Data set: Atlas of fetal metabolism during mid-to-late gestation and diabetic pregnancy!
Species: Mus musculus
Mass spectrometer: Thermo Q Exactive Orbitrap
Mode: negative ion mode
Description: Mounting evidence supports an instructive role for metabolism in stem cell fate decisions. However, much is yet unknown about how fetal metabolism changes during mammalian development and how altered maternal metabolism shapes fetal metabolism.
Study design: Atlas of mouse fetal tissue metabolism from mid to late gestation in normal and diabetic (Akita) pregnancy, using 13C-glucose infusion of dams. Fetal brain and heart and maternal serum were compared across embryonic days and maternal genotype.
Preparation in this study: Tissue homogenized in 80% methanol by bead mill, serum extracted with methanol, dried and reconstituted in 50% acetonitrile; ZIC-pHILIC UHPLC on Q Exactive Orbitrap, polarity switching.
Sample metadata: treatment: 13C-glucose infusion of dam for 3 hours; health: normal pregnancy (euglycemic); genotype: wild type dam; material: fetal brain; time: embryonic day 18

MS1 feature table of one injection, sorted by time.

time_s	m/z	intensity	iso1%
749	272.992	1.4e4	-
749	708.070	1.3e4	-
749	91.030	1.3e4	-
749	116.906	1.2e4	-
749	142.995	1.1e4	-
753	494.173	1.8e5	25
753	364.013	9.7e4	27
753	837.222	4.0e4	-
753	360.042	2.9e4	-
753	592.150	2.4e4	-
753	455.985	1.5e4	-
753	172.024	1.5e4	-
753	129.037	1.3e4	-
753	124.039	9.2e3	-
756	516.157	1.0e5	21
756	182.956	6.0e4	-
756	379.989	4.2e4	-
756	386.007	4.0e4	-
756	538.139	4.0e4	-
756	385.995	3.3e4	-
756	668.285	3.1e4	-
756	532.119	2.1e4	-
756	187.096	1.2e4	-
756	188.092	1.1e4	-
756	269.248	1.0e4	-
759	272.883	1.2e5	-
759	347.215	7.1e4	21
759	174.101	4.7e4	-
759	192.911	3.9e4	-
759	196.902	3.1e4	-
759	184.989	3.1e4	-
759	273.883	2.8e4	-
759	336.898	2.7e4	-
759	156.077	2.3e4	-
759	241.059	1.5e4	-
759	127.947	1.1e4	-
759	554.104	1.0e4	-
759	176.113	9.4e3	-
763	195.905	1.2e5	9
763	369.197	8.5e4	19
763	213.083	8.0e4	-
763	229.061	6.5e4	-
763	271.081	5.8e4	-
763	253.076	5.2e4	-
763	293.063	5.1e4	-
763	178.059	4.6e4	-
763	257.086	4.4e4	-
763	384.192	3.9e4	-
763	211.059	3.0e4	-
763	173.163	2.8e4	-
763	173.080	2.6e4	-
763	290.893	2.5e4	-
763	411.089	2.5e4	-
763	391.179	2.3e4	-
763	315.044	2.2e4	-
763	173.111	2.2e4	-
763	319.063	2.1e4	-
763	362.147	2.1e4	-
763	350.860	1.8e4	-
763	173.110	1.8e4	-
763	369.185	1.7e4	-
763	485.025	1.5e4	-
763	251.094	1.4e4	-
763	391.167	1.4e4	-
763	222.084	1.3e4	-
763	274.880	1.3e4	-
763	201.076	1.0e4	-
763	263.475	9.6e3	-
766	235.078	7.3e4	-
766	279.068	5.5e4	-
766	301.050	4.3e4	-
766	295.033	3.6e4	-
766	319.048	2.9e4	-
766	173.078	2.7e4	-
766	343.063	2.3e4	-
766	175.024	2.2e4	-
766	407.048	1.2e4	-
766	251.052	1.1e4	-
766	236.173	1.1e4	-
766	215.081	1.1e4	-
766	315.032	1.0e4	-
766	116.914	1.0e4	-
766	400.996	9.8e3	-
769	173.956	1.1e5	15
769	124.006	3.3e4	-
769	185.029	2.4e4	-
769	335.026	1.8e4	-
769	233.924	1.8e4	-
769	95.004	1.6e4	-
769	155.946	1.2e4	-
769	172.932	1.2e4	-
769	317.024	1.1e4	-
769	287.052	1.0e4	-
769	99.007	9.3e3	-
773	154.946	1.2e5	-
773	232.924	1.1e5	-
773	174.954	6.7e4	-
773	117.039	1.7e4	-
773	295.042	1.2e4	-
773	104.999	9.7e3	-
776	258.921	3.5e4	-
776	172.897	1.1e4	-
776	234.921	1.0e4	-
780	182.897	9.2e4	-
780	184.894	2.9e4	-
780	220.935	2.9e4	-
780	94.955	2.2e4	-
780	310.902	1.9e4	-
780	152.970	1.8e4	-
780	197.957	1.3e4	-
780	165.997	1.0e4	-
783	158.943	4.2e4	-
783	118.950	4.1e4	-
783	209.101	1.6e4	-
783	139.006	1.6e4	-
783	258.891	1.3e4	-
783	180.951	1.2e4	-
783	94.976	1.1e4	-
783	297.917	1.1e4	-
783	172.981	9.1e3	-
787	183.028	9.6e4	-
787	187.119	9.4e4	-
787	112.936	3.8e4	-
787	238.888	1.7e4	-
787	168.948	1.4e4	-
790	136.948	3.4e4	-
790	194.939	2.9e4	-
790	152.926	2.2e4	-
790	317.873	1.7e4	-
790	173.018	1.1e4	-
794	449.104	1.4e5	29
794	198.953	5.3e4	-
794	268.071	3.3e4	-
794	158.975	3.1e4	-
794	224.048	2.7e4	-
794	471.086	2.6e4	-
794	208.934	1.9e4	-
794	286.013	1.5e4	-
794	133.984	1.1e4	-
794	236.921	1.0e4	-
794	275.935	9.3e3	-
797	136.961	2.2e4	-
797	290.017	1.6e4	-
797	320.895	1.5e4	-
797	297.152	1.2e4	-
797	242.913	1.1e4	-
797	174.917	1.1e4	-
801	196.928	1.8e4	-
801	328.058	1.2e4	-
804	298.913	3.8e4	-
804	276.932	3.0e4	-
804	165.942	1.6e4	-
804	166.110	9.9e3	-
804	231.915	9.7e3	-
808	250.036	6.2e4	-
808	176.941	3.8e4	-
808	192.919	2.5e4	-
808	292.891	1.2e4	-
808	257.924	1.1e4	-
808	215.046	1.0e4	-
811	94.982	1.3e4	-
815	206.046	7.1e4	-
815	134.960	5.9e4	-
815	237.091	1.1e4	-
819	79.956	1.2e4	-
819	156.954	1.1e4	-
826	156.939	1.7e4	-
829	300.853	2.4e4	-
829	138.931	2.1e4	-
829	278.871	1.9e4	-
829	378.843	1.8e4	-
829	240.895	1.3e4	-
829	358.850	1.2e4	-
829	471.961	1.1e4	-
829	205.159	9.5e3	-
833	260.873	1.5e5	-
833	118.941	6.3e4	-
833	282.855	4.9e4	-
833	146.920	1.3e4	-
833	280.860	1.3e4	-
833	322.848	1.1e4	-
833	316.831	1.1e4	-
836	184.937	1.8e4	-
836	276.847	1.2e4	-
836	380.832	9.1e3	-
840	182.938	7.7e4	-
840	294.849	9.3e3	-
843	406.902	1.3e5	20
843	358.837	3.8e4	-
843	380.820	1.8e4	-
843	484.879	1.3e4	-
843	438.803	1.0e4	-
843	356.804	9.7e3	-
847	158.924	1.2e5	-
847	340.839	1.1e5	-
847	178.914	4.0e4	-
847	362.822	3.3e4	-
847	320.862	1.5e4	-
847	388.891	1.5e4	-
847	186.903	1.4e4	-
